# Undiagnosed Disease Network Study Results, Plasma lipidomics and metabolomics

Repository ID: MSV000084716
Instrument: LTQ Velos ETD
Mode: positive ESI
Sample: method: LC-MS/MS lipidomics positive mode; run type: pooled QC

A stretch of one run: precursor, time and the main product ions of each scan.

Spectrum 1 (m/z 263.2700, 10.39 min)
132.133 100
146.162 3
245.196 28

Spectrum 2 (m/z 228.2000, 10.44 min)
109.119 3
175.173 39
193.157 86
210.222 18
211.156 100

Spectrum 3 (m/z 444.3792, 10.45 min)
123.064 3
137.057 4
311.281 12
312.177 4
314.268 4
325.298 8
367.305 6
369.284 3
381.291 5
384.066 5
386.222 4
398.261 4
399.257 6
409.320 18
426.225 25
427.236 100

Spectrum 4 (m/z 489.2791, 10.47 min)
255.207 3
283.159 6
285.147 3
297.201 3
299.192 3
317.092 6
319.137 8
327.265 4
341.332 3
347.143 4
359.298 9
377.264 4
389.138 5
391.355 4
401.148 13
412.397 4
415.337 3
427.242 4
429.262 17
431.261 10
433.354 3
443.403 6
445.356 5
452.403 3
453.315 10
454.297 6
457.211 6
470.456 14
471.386 100
472.395 32
480.764 34
483.858 4

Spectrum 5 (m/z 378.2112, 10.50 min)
85.067 9
99.040 62
113.054 34
115.038 47
123.163 32
127.165 8
137.115 10
141.047 25
142.091 7
153.155 13
155.072 10
157.142 37
165.126 13
169.145 6
171.120 13
191.216 7
203.138 7
205.196 11
222.230 7
231.126 8
236.195 7
237.072 8
248.201 51
287.036 9
289.147 8
318.257 29
319.284 12
320.209 6
327.310 11
331.234 6
335.293 7
343.265 16
348.213 6
360.288 85
361.192 100
363.277 13

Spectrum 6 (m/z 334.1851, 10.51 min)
97.068 28
99.076 13
101.110 16
109.121 16
111.100 4
113.104 27
115.120 22
123.072 9
125.010 7
131.025 9
138.966 4
141.013 6
144.884 4
149.136 20
155.163 6
156.984 14
167.055 10
168.991 19
171.102 19
187.168 6
193.132 4
201.162 6
204.162 5
215.248 14
222.222 5
241.195 6
243.182 5
257.233 4
271.198 7
274.204 11
288.230 6
299.240 12
306.317 5
316.159 50
317.129 100
325.387 4

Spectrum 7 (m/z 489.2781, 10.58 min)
123.167 5
209.061 5
229.806 4
247.130 4
255.245 4
283.207 5
317.155 8
329.337 5
335.366 4
341.057 4
345.213 4
349.322 5
357.318 5
359.355 5
361.280 5
375.345 5
377.176 6
383.184 5
399.224 5
401.302 13
413.449 5
415.378 6
425.404 4
429.228 15
431.233 17
433.210 6
443.237 9
445.438 6
453.472 13
454.341 9
457.447 5
470.542 16
471.400 100
472.356 47
474.285 4
480.893 52

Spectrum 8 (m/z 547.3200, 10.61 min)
303.341 4
321.197 5
329.206 4
345.112 4
357.167 4
359.240 4
361.189 6
371.236 4
377.248 3
389.315 4
403.265 6
417.246 21
427.509 4
429.371 4
433.375 8
443.292 4
445.434 3
447.326 4
459.434 10
470.388 4
471.400 5
473.347 3
485.418 9
487.311 27
488.288 8
489.368 15
494.343 3
501.326 8
503.378 9
511.362 15
512.297 13
515.502 3
528.657 44
529.521 100
530.367 41
538.371 4

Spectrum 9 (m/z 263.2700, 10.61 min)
95.085 3
104.992 13
109.101 4
121.101 3
123.080 4
123.117 4
132.138 100
137.096 3
203.106 4
217.122 3
245.117 4
245.153 8
245.226 11

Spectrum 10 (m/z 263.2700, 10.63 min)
132.104 100
245.201 27

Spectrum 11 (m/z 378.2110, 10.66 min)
93.113 11
97.130 36
99.047 55
101.072 29
109.126 7
113.094 35
115.109 40
123.165 23
125.167 6
127.117 11
141.185 21
142.136 16
143.158 7
157.162 42
163.109 8
169.150 8
171.084 7
191.134 12
224.143 7
229.198 6
231.191 11
235.277 6
248.280 32
262.206 6
280.265 9
290.203 15
293.225 8
315.300 8
318.244 13
320.304 9
342.330 12
343.256 8
359.391 19
360.279 100
361.194 86
363.306 10

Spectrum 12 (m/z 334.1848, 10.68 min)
79.072 4
97.102 23
99.126 9
109.058 20
113.019 18
115.119 14
121.106 4
123.034 14
127.115 4
131.090 4
149.057 19
153.199 4
155.107 8
157.122 17
167.175 6
169.162 21
171.198 16
193.248 4
204.233 5
215.211 9
217.198 4
220.278 4
224.195 4
243.201 7
249.202 4
250.148 4
256.297 4
267.287 5
271.166 9
274.225 5
275.291 5
292.267 4
298.336 5
299.259 18
316.242 65
317.183 100

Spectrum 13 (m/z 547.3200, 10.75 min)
177.154 4
265.317 4
267.139 3
303.222 4
323.315 4
341.118 4
343.204 3
347.203 6
349.279 4
359.229 4
361.204 3
373.162 4
374.284 4
399.244 3
415.413 4
417.219 21
431.406 4
435.468 3
445.323 4
459.348 7
471.350 5
473.377 4
485.384 4
487.345 21
489.379 10
496.267 3
501.483 5
503.244 8
510.672 4
511.446 10
512.347 11
515.419 4
528.596 36
529.482 100
530.354 41
538.935 5

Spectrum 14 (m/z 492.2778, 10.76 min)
111.079 9
113.070 12
123.149 16
141.105 7
157.109 12
181.185 4
183.217 4
213.258 4
215.237 4
248.166 6
287.361 4
310.292 4
319.297 7
338.336 4
345.188 4
362.200 21
371.075 4
404.427 5
415.273 6
417.247 4
425.258 5
431.372 5
432.274 20
433.161 4
434.404 9
446.503 5
447.444 5
448.440 5
456.424 13
457.329 19
473.438 26
474.438 100
475.300 58
477.360 5
482.870 4
483.960 11

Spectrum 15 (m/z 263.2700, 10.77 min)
104.992 13
123.080 3
132.138 100
137.096 3
203.106 3
217.159 4
245.116 4
245.153 8
245.226 7

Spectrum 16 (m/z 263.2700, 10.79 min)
132.164 100
245.194 25

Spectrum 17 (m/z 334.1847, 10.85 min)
99.122 10
101.048 21
109.130 15
111.116 9
113.144 21
115.153 21
123.156 10
125.060 8
127.138 7
131.155 5
137.075 4
139.134 6
141.147 6
149.141 10
157.058 13
167.133 7
169.040 18
171.161 21
199.971 4
201.101 4
204.210 9
207.250 5
215.234 9
219.268 4
243.257 9
254.322 5
257.142 5
259.170 4
271.119 6
274.233 13
276.292 8
292.300 6
299.257 33
306.255 7
316.289 65
317.222 100

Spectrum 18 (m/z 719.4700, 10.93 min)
123.041 4
135.080 5
184.073 100
185.076 7
191.143 29
192.146 26
193.148 5

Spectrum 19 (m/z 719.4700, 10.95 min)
184.044 10
475.432 3
533.416 3
534.312 3
589.411 14
631.492 4
645.474 9
646.436 16
659.492 8
661.641 4
700.840 6
701.700 28
702.532 100

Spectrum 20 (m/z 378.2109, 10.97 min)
99.070 56
101.066 23
113.100 38
115.122 42
123.144 33
124.158 5
125.140 7
129.122 4
137.115 10
139.091 5
141.134 26
142.184 8
149.105 7
153.134 7
155.185 20
157.083 35
169.119 9
173.197 8
195.144 10
219.264 4
248.203 32
256.855 5
280.204 5
290.184 7
311.234 6
316.355 4
317.764 11
320.220 6
327.344 5
334.252 5
342.201 10
343.161 15
348.112 7
360.327 100
361.317 62
363.200 4

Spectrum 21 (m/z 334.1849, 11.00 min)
85.083 6
99.136 16
109.132 12
113.125 17
125.127 7
127.125 7
131.131 6
139.183 5
141.176 9
149.107 8
151.181 5
157.112 13
159.158 5
160.103 4
167.133 24
169.152 19
171.148 18
173.058 5
203.138 6
204.202 18
211.252 5
215.236 15
222.214 6
229.250 5
243.190 5
257.197 5
274.201 13
276.203 5
278.307 4
283.279 6
292.338 7
298.363 6
299.164 14
306.292 8
316.248 65
317.213 100

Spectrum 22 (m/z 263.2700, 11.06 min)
104.992 13
132.138 100
245.117 3
245.153 7
245.226 7

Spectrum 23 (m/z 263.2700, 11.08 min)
132.137 100
146.180 3
245.185 26

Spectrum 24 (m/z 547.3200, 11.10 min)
211.186 4
265.324 4
321.276 4
345.323 4
359.119 5
361.192 7
377.271 4
399.314 6
403.334 4
404.963 4
415.358 6
417.268 19
433.410 7
443.265 5
447.418 4
449.069 5
459.391 10
471.420 4
473.349 7
484.505 5
485.422 3
486.710 3
487.417 20
488.832 6
489.475 9
501.517 6
503.381 9
510.827 4
511.574 9
512.384 8
515.396 7
528.558 30
529.496 100
530.381 46
536.432 4
538.765 4

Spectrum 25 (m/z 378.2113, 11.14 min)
97.045 17
99.104 30
101.065 10
109.005 6
111.011 8
113.047 21
115.127 25
117.071 4
121.114 4
123.158 11
126.992 4
137.130 5
139.109 4
141.121 13
151.147 5
155.020 12
157.038 23
159.064 7
171.153 7
191.147 4
195.245 6
196.098 5
231.154 5
248.155 25
295.306 5
318.152 11
319.242 5
321.129 5
327.264 4
332.291 6
342.266 10
343.154 6
359.280 13
360.253 38
361.200 45
378.209 100

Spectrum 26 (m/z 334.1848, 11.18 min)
101.071 35
111.149 26
113.146 21
115.127 40
121.073 6
123.144 10
127.083 7
141.160 8
149.074 29
155.158 11
157.148 24
165.195 9
167.144 19
169.164 29
171.108 26
187.027 7
201.192 6
204.252 13
215.247 13
236.231 11
246.301 7
257.156 7
260.119 7
271.219 13
274.257 21
276.234 5
278.278 10
283.170 5
289.322 5
292.226 10
298.204 14
299.167 20
306.360 8
315.232 7
316.330 97
317.298 100

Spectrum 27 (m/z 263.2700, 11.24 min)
104.992 13
109.101 3
123.080 3
132.138 100
245.116 4
245.153 7
245.226 7

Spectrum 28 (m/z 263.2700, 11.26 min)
132.104 100
146.161 4
245.176 27

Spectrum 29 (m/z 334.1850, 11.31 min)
97.084 26
106.979 5
113.110 22
115.121 25
117.059 5
121.122 5
125.119 5
131.105 8
137.125 6
139.068 6
141.135 10
149.066 13
157.097 24
165.153 8
167.048 14
169.164 28
171.172 23
173.212 5
185.076 3
186.974 14
204.150 12
215.134 23
225.118 7
271.244 4
272.138 3
276.188 5
289.171 7
292.316 4
298.197 4
299.281 15
306.266 8
316.236 64
317.165 100

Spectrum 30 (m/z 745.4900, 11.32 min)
104.934 5
123.042 13
137.057 8
149.132 5
181.083 12
184.073 63
185.077 7
195.099 14
219.174 100
233.148 6
237.109 10
251.124 6
269.134 8
325.166 6
385.096 5
398.280 5
492.330 5
568.233 6
598.519 5
670.621 5
677.652 6

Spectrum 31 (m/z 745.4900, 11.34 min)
203.064 7
219.132 100
371.260 3
383.227 3
425.248 3
499.345 3
513.249 3
555.435 3
557.340 4
613.362 3
615.318 19
657.484 8
672.305 15
685.345 20
686.596 4
687.430 6
709.481 4
726.731 9
727.634 21
728.465 52

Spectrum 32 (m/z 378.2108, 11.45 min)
85.086 9
91.118 7
97.062 41
99.044 59
101.088 17
109.129 13
111.152 27
113.070 34
115.067 53
123.100 38
125.143 8
137.068 8
139.047 7
141.110 30
142.099 15
151.197 9
153.124 8
157.078 41
159.080 12
170.108 8
195.184 8
203.144 7
231.129 7
246.166 6
248.142 47
261.155 6
290.250 14
315.120 13
318.185 18
319.305 13
320.151 17
342.109 21
343.214 20
359.329 18
360.241 100
361.195 99

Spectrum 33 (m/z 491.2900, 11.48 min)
123.051 4
264.929 4
275.229 4
287.185 4
291.293 7
303.220 4
305.329 3
317.252 7
319.199 6
321.254 5
333.230 6
337.215 4
361.042 11
375.292 4
377.299 11
379.126 5
387.255 4
389.065 4
391.218 8
403.262 16
415.333 5
417.319 9
419.469 4
427.509 3
429.329 8
431.237 27
433.218 16
435.357 6
445.355 6
447.393 16
455.428 14
456.231 6
472.397 19
473.357 100
474.230 28
482.847 7

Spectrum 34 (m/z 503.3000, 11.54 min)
123.083 5
177.187 4
255.211 5
264.312 6
265.280 6
291.216 5
309.280 4
311.230 6
313.160 4
371.245 10
373.310 6
387.413 8
389.230 5
391.306 13
401.333 6
403.317 5
405.368 4
409.308 4
415.052 12
421.130 5
427.320 4
429.359 7
443.194 28
445.290 21
446.291 34
447.246 61
457.246 10
459.324 11
461.374 5
467.251 17
468.217 12
471.391 17
484.515 14
485.359 100
486.312 55
494.903 10

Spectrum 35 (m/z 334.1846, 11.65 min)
96.999 25
101.132 22
109.127 15
111.087 10
113.141 25
123.128 10
125.053 12
127.080 4
131.162 8
139.180 5
149.090 9
155.200 4
157.125 16
167.144 5
169.188 20
171.158 26
181.225 5
183.085 7
187.122 6
191.205 4
203.204 7
204.190 7
215.197 18
217.274 5
229.128 4
246.262 5
252.176 4
266.038 4
270.987 7
274.162 9
290.197 6
298.240 6
299.224 19
306.337 8
316.193 56
317.185 100

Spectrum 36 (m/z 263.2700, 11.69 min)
104.992 3
132.138 100
245.117 4
245.153 6

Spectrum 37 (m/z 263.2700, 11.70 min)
132.138 100
245.129 20

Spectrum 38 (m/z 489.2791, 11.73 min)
123.117 4
137.163 3
269.215 4
271.213 4
283.131 3
313.274 4
317.074 37
335.131 8
357.275 3
359.322 6
377.086 46
387.387 3
389.210 4
401.376 10
415.233 3
429.240 16
431.329 13
433.348 8
439.428 6
443.274 7
445.286 6
453.498 10
454.322 7
457.517 6
471.296 100
472.283 28
480.834 24

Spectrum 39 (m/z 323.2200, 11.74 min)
123.041 1
123.080 1
193.083 1
209.078 2
235.130 1
263.125 2
305.173 1
305.211 1
323.225 100

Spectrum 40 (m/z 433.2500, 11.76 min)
99.052 5
123.133 5
127.119 6
137.139 3
141.109 4
171.166 3
179.230 3
263.174 5
275.129 6
289.260 8
303.303 7
305.262 5
307.203 4
312.324 5
313.383 9
319.216 7
321.009 8
323.053 11
329.123 4
333.252 6
335.386 4
345.259 9
356.219 4
359.219 5
371.330 6
373.118 21
375.223 14
387.343 7
389.268 6
391.277 4
397.362 17
398.294 9
401.370 4
414.359 10
415.313 100
416.308 72
